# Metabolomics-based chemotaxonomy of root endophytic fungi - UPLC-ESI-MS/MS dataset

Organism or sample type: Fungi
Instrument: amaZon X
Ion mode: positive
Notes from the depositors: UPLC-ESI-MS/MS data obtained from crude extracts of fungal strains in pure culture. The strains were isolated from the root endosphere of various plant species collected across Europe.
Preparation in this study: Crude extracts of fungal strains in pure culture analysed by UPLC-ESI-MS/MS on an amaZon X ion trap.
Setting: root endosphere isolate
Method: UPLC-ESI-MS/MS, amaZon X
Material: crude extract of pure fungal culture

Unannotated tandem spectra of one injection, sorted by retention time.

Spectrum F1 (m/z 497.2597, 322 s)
(469.141,100)
(470.154,23)
(479.138,10)
(471.157,8)
(229.028,5)
(480.181,4)
(478.185,3)
(451.239,3)
(291.062,3)
(481.013,2)

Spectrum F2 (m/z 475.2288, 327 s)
(457.167,100)
(223.093,72)
(195.132,48)
(251.053,45)
(439.118,27)
(458.142,20)
(224.136,15)
(455.244,8)
(459.194,7)
(177.161,6)

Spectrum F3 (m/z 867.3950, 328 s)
(722.373,100)
(720.459,81)
(721.422,42)
(412.291,28)
(723.388,25)
(414.319,20)
(850.440,11)
(413.294,6)
(576.365,5)
(415.362,5)

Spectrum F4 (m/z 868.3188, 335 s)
(722.398,100)
(723.387,39)
(414.291,25)
(724.365,8)
(866.470,8)
(415.311,7)
(576.337,5)
(720.414,4)
(396.347,3)
(850.437,3)

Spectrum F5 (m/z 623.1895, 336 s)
(606.204,100)
(605.151,87)
(604.034,52)
(604.246,36)
(587.161,30)
(586.149,30)
(323.034,27)
(324.042,22)
(607.050,22)
(590.197,19)

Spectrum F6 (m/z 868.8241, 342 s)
(722.407,100)
(723.370,48)
(850.479,29)
(414.288,26)
(866.428,17)
(851.564,13)
(724.331,11)
(398.383,7)
(415.296,6)
(396.295,6)

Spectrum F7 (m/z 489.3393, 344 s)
(237.086,100)
(471.181,89)
(453.147,49)
(470.161,46)
(472.131,45)
(209.118,34)
(238.073,33)
(473.125,30)
(265.086,29)
(454.120,18)

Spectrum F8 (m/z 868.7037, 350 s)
(866.435,100)
(722.395,82)
(850.469,67)
(723.373,29)
(851.455,28)
(414.307,19)
(721.398,14)
(720.388,13)
(380.360,12)
(704.379,11)

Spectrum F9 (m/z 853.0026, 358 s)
(706.412,100)
(707.385,52)
(398.349,28)
(708.390,13)
(399.324,5)
(380.267,3)
(561.381,3)
(560.262,2)

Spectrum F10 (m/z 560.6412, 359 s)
(398.293,100)
(380.279,28)
(399.276,17)
(366.258,12)
(157.123,8)
(281.079,7)
(381.390,5)
(525.117,4)
(384.213,4)
(199.197,4)

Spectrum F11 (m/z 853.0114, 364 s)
(706.402,100)
(707.379,48)
(398.300,26)
(708.399,11)
(706.615,8)
(399.312,7)
(560.360,5)
(380.323,4)
(850.467,2)

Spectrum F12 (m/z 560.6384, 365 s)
(398.323,100)
(380.339,23)
(399.280,16)
(381.334,7)
(366.295,7)
(543.201,6)
(542.221,4)
(367.324,4)
(400.323,3)
(305.160,3)
